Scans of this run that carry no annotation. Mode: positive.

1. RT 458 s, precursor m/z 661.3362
340.292 / 100, 339.290 / 97, 644.529 / 87, 626.524 / 51, 362.277 / 23, 361.274 / 20, 287.236 / 20, 288.242 / 16, 269.227 / 11, 270.229 / 10, 203.180 / 9, 643.519 / 4, 204.181 / 3, 625.507 / 3

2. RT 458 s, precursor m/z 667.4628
667.461 / 100, 611.403 / 28, 555.340 / 15, 649.633 / 14, 554.337 / 13, 498.276 / 12, 610.401 / 12, 499.276 / 8, 497.274 / 6, 553.337 / 5, 442.215 / 5, 607.407 / 3, 441.206 / 2, 552.333 / 2, 496.273 / 2, 631.610 / 2, 607.378 / 2, 552.492 / 2

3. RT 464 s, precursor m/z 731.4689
339.290 / 100, 340.294 / 96, 392.294 / 77, 590.560 / 77, 393.297 / 75, 463.303 / 13, 713.568 / 12, 462.299 / 10, 308.303 / 9, 589.555 / 8, 307.301 / 8, 294.317 / 6, 295.320 / 5, 729.241 / 4, 265.254 / 4, 467.333 / 3, 572.548 / 3

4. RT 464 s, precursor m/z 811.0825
630.613 / 100, 648.625 / 90, 649.634 / 17, 264.270 / 16, 631.619 / 14, 265.272 / 14, 629.603 / 10, 184.075 / 8, 266.276 / 6, 618.610 / 5, 628.606 / 5, 751.575 / 5, 632.622 / 5, 647.615 / 4, 282.279 / 4, 627.587 / 4

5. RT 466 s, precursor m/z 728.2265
339.290 / 100, 390.277 / 50, 587.542 / 30, 462.304 / 7, 687.438 / 4, 337.275 / 3

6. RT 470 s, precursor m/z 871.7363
871.745 / 100, 813.685 / 88, 184.073 / 12, 795.680 / 11, 686.616 / 8, 766.654 / 7, 836.694 / 6, 784.673 / 5, 604.601 / 3

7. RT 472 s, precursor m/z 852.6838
834.680 / 100, 852.683 / 87, 672.629 / 28, 654.617 / 25, 264.268 / 6, 184.073 / 5, 656.643 / 4, 290.289 / 3

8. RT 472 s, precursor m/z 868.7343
868.732 / 100, 792.670 / 34, 630.617 / 15, 810.682 / 10, 264.269 / 4, 612.604 / 4, 59.064 / 3, 648.633 / 2, 865.958 / 1

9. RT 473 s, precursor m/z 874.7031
689.644 / 100, 816.648 / 64, 184.073 / 7

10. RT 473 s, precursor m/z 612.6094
577.518 / 100, 339.289 / 63, 313.274 / 57, 264.268 / 28, 595.528 / 9

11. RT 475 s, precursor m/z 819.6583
819.669 / 100, 640.623 / 28, 802.674 / 26, 622.613 / 15, 184.073 / 11, 185.076 / 4, 186.078 / 3, 761.584 / 2, 634.586 / 2, 604.604 / 1

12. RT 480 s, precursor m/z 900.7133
842.661 / 100, 900.708 / 31, 715.656 / 14, 184.073 / 8

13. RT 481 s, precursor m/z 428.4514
428.447 / 100, 372.384 / 64, 310.349 / 27, 282.319 / 3

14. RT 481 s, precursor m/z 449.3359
59.063 / 100, 431.436 / 11

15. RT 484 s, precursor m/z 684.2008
684.201 / 100, 429.088 / 26, 341.019 / 17, 355.069 / 11, 221.085 / 5, 281.053 / 3, 400.982 / 3, 266.998 / 2, 207.033 / 2, 667.458 / 1, 667.491 / 1, 295.100 / 1, 682.030 / 1, 73.049 / 1, 324.991 / 1, 445.134 / 1, 147.069 / 1, 667.530 / 1

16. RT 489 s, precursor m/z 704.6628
704.665 / 100, 59.064 / 12, 563.549 / 7, 184.072 / 7, 313.272 / 3, 313.292 / 3, 419.260 / 3, 628.595 / 2, 589.561 / 2, 392.303 / 2, 155.008 / 1, 407.306 / 1, 687.524 / 1, 606.616 / 1, 341.308 / 1, 340.299 / 1, 265.257 / 1

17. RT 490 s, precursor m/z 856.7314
184.073 / 100, 838.703 / 79, 780.668 / 25, 676.648 / 22, 658.640 / 16, 618.620 / 11, 796.549 / 9, 659.594 / 9, 798.690 / 6, 675.643 / 5, 657.634 / 5, 694.662 / 4, 264.269 / 4

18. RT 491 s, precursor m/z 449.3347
449.333 / 100, 59.063 / 65, 419.324 / 18, 419.349 / 5

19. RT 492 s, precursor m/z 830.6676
812.685 / 100, 830.677 / 69, 650.634 / 43, 632.624 / 32, 649.631 / 14, 631.621 / 12, 184.073 / 9, 265.271 / 8, 264.268 / 8, 620.622 / 6, 630.616 / 6, 648.627 / 6, 668.647 / 6, 634.638 / 5

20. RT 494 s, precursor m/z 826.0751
807.690 / 100, 646.644 / 27, 664.661 / 26, 645.636 / 26, 630.633 / 15, 644.633 / 14, 262.254 / 13, 632.627 / 13, 645.666 / 12, 263.258 / 12, 808.685 / 11, 264.270 / 10, 627.632 / 10, 685.612 / 8, 618.616 / 8, 663.640 / 8, 628.628 / 6, 627.612 / 6

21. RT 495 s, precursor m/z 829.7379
811.683 / 100, 649.631 / 56, 631.621 / 40, 264.269 / 12, 648.628 / 11, 630.617 / 10, 619.621 / 9, 265.272 / 9, 633.637 / 7, 667.644 / 7

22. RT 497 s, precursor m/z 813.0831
794.686 / 100, 632.634 / 65, 264.269 / 37, 795.690 / 24, 614.624 / 21, 633.638 / 10, 650.645 / 9, 282.279 / 5, 616.639 / 4, 252.269 / 4, 602.624 / 4

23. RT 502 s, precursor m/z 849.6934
849.688 / 100, 832.713 / 39, 670.661 / 29, 652.651 / 15, 669.654 / 11, 668.659 / 5, 184.073 / 4, 185.076 / 3, 651.664 / 3, 651.640 / 2, 186.077 / 2, 664.622 / 2, 650.630 / 2, 814.683 / 2, 662.610 / 1, 634.637 / 1, 187.079 / 1

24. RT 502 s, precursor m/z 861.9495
354.410 / 100, 861.944 / 37, 676.633 / 3

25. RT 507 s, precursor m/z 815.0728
652.658 / 100, 634.648 / 80, 796.693 / 13, 653.662 / 10, 284.295 / 7, 616.636 / 5, 635.651 / 5, 368.388 / 5, 184.073 / 5, 266.283 / 3

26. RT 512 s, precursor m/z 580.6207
522.562 / 100, 562.593 / 34, 268.299 / 32, 302.146 / 28, 301.141 / 25, 548.572 / 14, 59.064 / 12, 312.330 / 10, 284.294 / 8, 563.573 / 7, 286.311 / 4, 340.359 / 3

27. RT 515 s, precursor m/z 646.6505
646.645 / 100, 264.267 / 32, 628.633 / 9, 282.276 / 4, 252.269 / 3, 382.403 / 2, 361.274 / 2, 278.286 / 2, 616.641 / 1, 368.419 / 1, 629.552 / 1

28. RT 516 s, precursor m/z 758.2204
758.219 / 100, 281.049 / 16, 184.072 / 10, 503.107 / 8, 429.085 / 7, 341.017 / 7, 367.316 / 7, 355.070 / 5, 339.293 / 5, 395.354 / 4, 392.294 / 4, 420.326 / 4, 415.040 / 4, 617.593 / 3, 369.338 / 2, 221.083 / 2, 266.995 / 2, 282.283 / 1

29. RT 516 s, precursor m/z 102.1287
102.129 / 100, 60.048 / 83, 60.084 / 26, 58.067 / 5

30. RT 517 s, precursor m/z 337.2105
59.063 / 100, 279.096 / 7, 254.149 / 4

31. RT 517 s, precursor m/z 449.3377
449.335 / 100, 59.063 / 44, 321.210 / 9, 428.837 / 5, 322.219 / 4, 366.218 / 2, 428.324 / 1, 378.370 / 1

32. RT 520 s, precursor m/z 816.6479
675.628 / 100, 184.074 / 30, 654.661 / 7, 185.076 / 4, 636.652 / 4

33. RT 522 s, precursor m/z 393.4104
393.411 / 100, 149.023 / 71, 150.027 / 56, 151.029 / 48, 376.256 / 28, 167.033 / 8, 169.040 / 8, 168.039 / 6, 280.161 / 5, 281.163 / 5, 71.088 / 5, 95.085 / 4, 57.073 / 4, 113.134 / 3, 263.156 / 3, 279.161 / 3, 137.133 / 2

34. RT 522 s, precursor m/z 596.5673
538.524 / 100, 538.575 / 55, 578.597 / 29, 537.573 / 29, 538.600 / 22, 579.474 / 18, 268.296 / 16, 426.394 / 16, 561.460 / 14, 354.407 / 13, 579.584 / 12, 59.064 / 10, 339.299 / 9, 509.553 / 8, 533.466 / 7, 312.327 / 7, 578.541 / 6, 318.118 / 6

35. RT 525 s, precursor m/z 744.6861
354.409 / 100, 603.532 / 21, 339.291 / 7, 744.691 / 7, 629.546 / 7, 308.294 / 7, 727.627 / 4

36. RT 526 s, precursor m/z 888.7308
703.655 / 100, 830.695 / 59, 689.645 / 16, 184.074 / 8, 881.691 / 6, 882.682 / 5, 880.685 / 4, 872.711 / 4

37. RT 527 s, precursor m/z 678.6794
660.659 / 100, 678.674 / 50, 264.269 / 28, 642.657 / 10, 661.601 / 7, 282.280 / 4, 563.541 / 4, 661.425 / 3, 661.468 / 3, 252.265 / 3

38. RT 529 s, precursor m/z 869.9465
764.703 / 100, 184.071 / 95, 810.607 / 46, 844.678 / 28, 866.678 / 26, 664.628 / 16, 686.625 / 15, 845.688 / 14, 843.726 / 14, 844.717 / 12, 852.739 / 12, 764.666 / 11, 867.651 / 11, 807.608 / 10, 865.717 / 9, 686.582 / 9, 866.636 / 9, 866.727 / 8

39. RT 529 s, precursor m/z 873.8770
184.073 / 100, 185.075 / 35, 870.923 / 26, 125.000 / 9, 609.466 / 6, 184.961 / 4, 86.098 / 3, 608.463 / 3

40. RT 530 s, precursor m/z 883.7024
872.709 / 100, 883.699 / 23, 835.610 / 13, 184.074 / 10, 873.711 / 9, 711.624 / 7

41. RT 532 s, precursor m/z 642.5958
607.565 / 100, 642.603 / 24, 341.305 / 17, 369.335 / 5, 313.273 / 4

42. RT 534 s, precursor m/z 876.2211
184.073 / 100, 185.076 / 39, 691.650 / 34, 690.647 / 32, 186.077 / 23, 872.706 / 14, 873.714 / 12, 689.644 / 6, 125.000 / 4

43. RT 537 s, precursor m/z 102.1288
60.047 / 100, 102.128 / 91, 60.083 / 23, 58.068 / 5, 74.098 / 4

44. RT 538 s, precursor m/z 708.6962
708.690 / 100, 409.329 / 29, 603.536 / 27, 411.352 / 22, 407.312 / 19, 435.349 / 12, 575.500 / 11, 650.643 / 7, 663.454 / 7, 59.064 / 6, 575.523 / 6, 621.635 / 6, 452.521 / 5, 632.656 / 3, 650.669 / 3, 465.384 / 3, 437.350 / 3, 690.639 / 2

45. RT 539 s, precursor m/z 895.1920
835.618 / 100, 711.625 / 77, 836.622 / 70, 895.189 / 47, 712.628 / 42, 689.642 / 27, 690.651 / 12, 146.981 / 11, 892.823 / 3

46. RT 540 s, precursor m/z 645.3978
643.533 / 100, 341.316 / 82, 627.619 / 74, 59.062 / 38, 627.584 / 25, 627.651 / 25, 587.607 / 24, 149.136 / 12

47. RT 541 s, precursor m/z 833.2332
833.240 / 100, 692.652 / 34, 691.647 / 32, 355.068 / 13, 690.640 / 13, 356.070 / 11, 184.073 / 6, 689.648 / 5, 281.058 / 4, 221.083 / 4, 774.583 / 3, 648.592 / 3, 690.675 / 3, 282.047 / 3, 429.100 / 3, 815.653 / 2, 341.026 / 2, 430.104 / 2

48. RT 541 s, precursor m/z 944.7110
944.707 / 100, 886.723 / 35, 885.636 / 12, 761.642 / 9, 184.073 / 3, 884.621 / 2, 872.695 / 2, 884.668 / 1, 894.706 / 1

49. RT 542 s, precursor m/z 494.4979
494.504 / 100, 406.405 / 12, 477.473 / 11, 476.230 / 4, 338.380 / 3, 423.428 / 1, 277.219 / 1, 420.410 / 1, 167.996 / 1, 476.502 / 1, 406.443 / 1, 393.121 / 1

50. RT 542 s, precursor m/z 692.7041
692.697 / 100, 577.516 / 76, 414.271 / 24, 413.265 / 14, 59.062 / 7, 301.139 / 6, 302.143 / 5, 634.641 / 5, 674.683 / 3, 675.627 / 3

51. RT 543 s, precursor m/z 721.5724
721.576 / 100, 606.552 / 14, 686.615 / 12, 397.275 / 9, 704.625 / 5, 59.063 / 2, 88.113 / 2, 422.367 / 2, 342.313 / 2, 580.536 / 2, 420.350 / 2, 634.646 / 1, 347.290 / 1, 339.291 / 1, 424.385 / 1, 421.372 / 1, 419.362 / 1, 703.672 / 1

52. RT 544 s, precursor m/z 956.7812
898.723 / 100, 956.768 / 45, 873.714 / 7, 184.073 / 6

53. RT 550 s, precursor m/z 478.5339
478.534 / 100, 88.113 / 24

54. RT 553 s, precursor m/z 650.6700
632.638 / 100, 640.627 / 44, 633.653 / 15, 264.269 / 15, 564.606 / 15, 352.361 / 14, 353.368 / 12, 633.620 / 11, 592.647 / 10, 284.301 / 8, 354.369 / 6, 383.400 / 6, 564.637 / 6, 648.572 / 6, 338.386 / 5, 592.614 / 5, 270.315 / 5, 413.272 / 5

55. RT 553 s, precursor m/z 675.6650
640.626 / 100, 360.351 / 37, 642.667 / 17, 675.663 / 10, 642.290 / 9, 658.638 / 7, 642.087 / 6, 641.687 / 4, 638.584 / 4, 642.481 / 4

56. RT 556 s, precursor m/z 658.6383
640.626 / 100, 658.645 / 28, 360.350 / 14

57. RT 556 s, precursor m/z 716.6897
716.691 / 100, 59.063 / 16, 699.593 / 7, 601.519 / 4, 658.650 / 1, 698.673 / 1, 326.382 / 1, 438.509 / 1, 339.293 / 1, 378.263 / 1, 699.498 / 1, 339.273 / 1, 609.250 / 1

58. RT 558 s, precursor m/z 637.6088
619.655 / 100, 268.299 / 39, 269.303 / 31, 564.607 / 16, 369.393 / 14, 550.585 / 14, 368.386 / 11, 286.310 / 6, 287.313 / 5

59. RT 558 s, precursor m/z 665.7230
564.604 / 100, 665.722 / 73, 578.626 / 32, 102.128 / 28, 609.397 / 12, 496.270 / 8, 497.272 / 8, 630.538 / 7, 592.637 / 7, 647.687 / 5, 608.397 / 4, 550.485 / 4, 440.198 / 4, 553.345 / 4, 648.439 / 4, 553.329 / 4

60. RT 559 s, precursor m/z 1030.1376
466.534 / 100, 1030.142 / 26, 900.744 / 11, 1012.872 / 9, 935.534 / 7, 508.545 / 6, 480.525 / 6, 184.072 / 5, 638.641 / 4, 901.734 / 4, 1012.845 / 4, 994.868 / 4, 935.587 / 4, 988.833 / 3, 466.486 / 3, 482.513 / 3

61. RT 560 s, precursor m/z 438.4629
438.468 / 100, 356.391 / 16, 338.375 / 11, 378.135 / 3, 284.329 / 3, 340.400 / 2, 408.452 / 1, 340.384 / 1, 284.298 / 1, 421.240 / 1, 352.383 / 1, 88.117 / 1, 58.070 / 1, 262.048 / 1, 254.266 / 1, 421.340 / 1, 60.046 / 1, 354.368 / 1

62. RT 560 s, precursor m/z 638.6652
638.666 / 100, 620.655 / 15, 551.595 / 13, 269.303 / 4, 565.629 / 4, 298.313 / 4, 268.296 / 4, 620.615 / 4, 355.371 / 4, 299.310 / 3, 270.308 / 3, 565.596 / 3, 88.116 / 3, 354.374 / 3, 580.622 / 3, 550.587 / 2, 603.515 / 2, 368.383 / 2

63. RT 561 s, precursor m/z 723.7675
688.630 / 100, 663.454 / 23, 426.402 / 20, 424.387 / 14, 425.398 / 13, 337.274 / 11, 338.275 / 11, 723.758 / 10, 423.382 / 10, 339.289 / 10, 340.294 / 9, 706.641 / 6, 607.391 / 6, 551.329 / 4

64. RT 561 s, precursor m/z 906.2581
906.252 / 100, 429.089 / 13, 355.071 / 11, 847.675 / 5, 341.014 / 3, 221.080 / 3, 281.054 / 3, 723.672 / 2, 900.758 / 2, 846.668 / 2, 894.705 / 2, 207.035 / 2, 618.495 / 2, 717.686 / 2, 888.727 / 1, 894.659 / 1, 504.351 / 1, 717.656 / 1

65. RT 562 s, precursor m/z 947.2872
947.293 / 100, 894.669 / 15, 923.772 / 12, 889.750 / 12, 382.438 / 10, 383.447 / 7, 355.413 / 7, 860.686 / 7, 922.737 / 6, 846.711 / 5, 59.063 / 5, 184.076 / 4, 887.679 / 4, 865.673 / 4, 922.716 / 4, 911.611 / 3, 354.419 / 3, 887.625 / 3

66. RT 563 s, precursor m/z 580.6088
302.144 / 100, 301.142 / 97, 534.597 / 39, 285.298 / 10, 284.294 / 7, 257.267 / 7, 562.590 / 6, 338.383 / 6, 256.262 / 6, 562.635 / 5, 517.472 / 5, 59.064 / 5, 578.752 / 4, 356.384 / 4

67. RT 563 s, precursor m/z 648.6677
648.672 / 100, 590.625 / 14, 592.607 / 7, 630.628 / 5, 59.063 / 3, 578.630 / 2, 564.616 / 1, 640.643 / 1, 264.267 / 1, 571.316 / 1, 442.312 / 1, 631.608 / 1, 443.281 / 1, 592.637 / 1, 631.436 / 1, 291.115 / 1, 348.183 / 1, 312.335 / 1

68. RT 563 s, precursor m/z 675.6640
640.629 / 100, 360.353 / 16, 675.667 / 14

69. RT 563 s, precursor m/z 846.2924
661.610 / 100, 184.073 / 23, 846.296 / 22, 788.621 / 12, 221.086 / 4, 185.077 / 3

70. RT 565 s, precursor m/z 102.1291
102.128 / 100, 60.047 / 55, 60.084 / 29, 58.068 / 7, 74.097 / 4, 57.072 / 2, 84.083 / 2

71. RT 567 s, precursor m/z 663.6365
663.636 / 100, 607.391 / 62, 495.267 / 59, 551.325 / 53, 439.203 / 19, 605.646 / 6, 576.599 / 4, 383.132 / 2, 645.613 / 2, 383.151 / 2

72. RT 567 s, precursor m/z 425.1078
301.333 / 100, 300.325 / 81, 338.381 / 33, 284.325 / 15, 282.332 / 15, 407.328 / 14, 425.111 / 5

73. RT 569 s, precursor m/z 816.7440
184.073 / 100, 426.466 / 80, 185.076 / 11, 631.565 / 10, 480.547 / 7, 675.630 / 4, 799.684 / 4, 654.638 / 4, 636.620 / 3, 425.392 / 3, 545.452 / 3, 798.772 / 3, 547.477 / 3

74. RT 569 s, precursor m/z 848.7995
848.794 / 100, 663.619 / 11, 761.589 / 3, 480.548 / 2, 184.073 / 2, 661.626 / 2, 747.718 / 2, 662.613 / 1, 747.689 / 1, 790.627 / 1, 802.656 / 1, 661.509 / 1

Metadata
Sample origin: Mus musculus
Sample: treatment: high-fat diet plus streptozotocin, diet reversed to control; strain: C57BL/6; time: 24 weeks of age; material: dorsal root ganglia
Study: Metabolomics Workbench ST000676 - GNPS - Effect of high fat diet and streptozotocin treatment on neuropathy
